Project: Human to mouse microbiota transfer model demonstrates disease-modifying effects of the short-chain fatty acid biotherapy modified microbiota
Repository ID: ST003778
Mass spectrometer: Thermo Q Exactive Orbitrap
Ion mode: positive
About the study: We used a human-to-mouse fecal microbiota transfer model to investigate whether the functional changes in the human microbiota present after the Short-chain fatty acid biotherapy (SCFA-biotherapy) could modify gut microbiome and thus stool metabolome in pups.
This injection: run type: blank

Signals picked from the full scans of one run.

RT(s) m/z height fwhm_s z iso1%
1293 101.108 9.6e4 84 - -
1294 181.031 1.4e5 122 - -
1295 434.190 1.3e5 50 - -
1295 212.058 1.0e5 12 - -
1297 171.960 2.1e5 375 - -
1297 416.240 1.2e5 139 - -
1298 209.619 1.0e5 99 - -
1298 212.987 9.1e4 73 - -
1298 94.045 7.9e4 14 - -
1299 198.009 8.5e4 36 - -
1299 155.130 7.9e4 44 - -
1300 284.989 1.3e5 230 - -
1301 216.160 7.4e4 51 - -
1302 212.061 1.4e5 13 - -
1302 340.303 1.1e5 9 - -
1302 359.735 7.4e4 10 - -
1306 154.948 2.4e5 403 - -
1306 179.998 7.4e4 26 - -
1307 198.938 7.7e4 94 - -
1308 195.975 2.1e5 197 - -
1309 196.145 7.8e4 113 - -
1310 239.965 1.6e5 352 - -
1311 449.218 1.7e5 38 - -
1311 212.062 1.5e5 4 - -
1311 212.123 1.1e5 37 - -
1311 340.192 8.7e4 6 - -
1312 100.112 1.9e5 18 - -
1312 212.135 1.3e5 4 - -
1312 349.161 1.1e5 19 - -
1314 240.999 1.6e5 362 - -
1317 340.329 1.1e5 13 - -
1318 232.653 1.5e5 62 - -
1318 111.039 7.8e4 41 - -
1324 212.135 1.4e5 8 - -
1327 340.227 8.0e4 11 - -
1328 143.049 2.4e5 330 - -
1330 212.112 1.5e5 17 - -
1332 147.113 8.6e4 50 - -
1333 133.097 1.0e5 117 - -
1334 100.112 1.6e5 12 - -
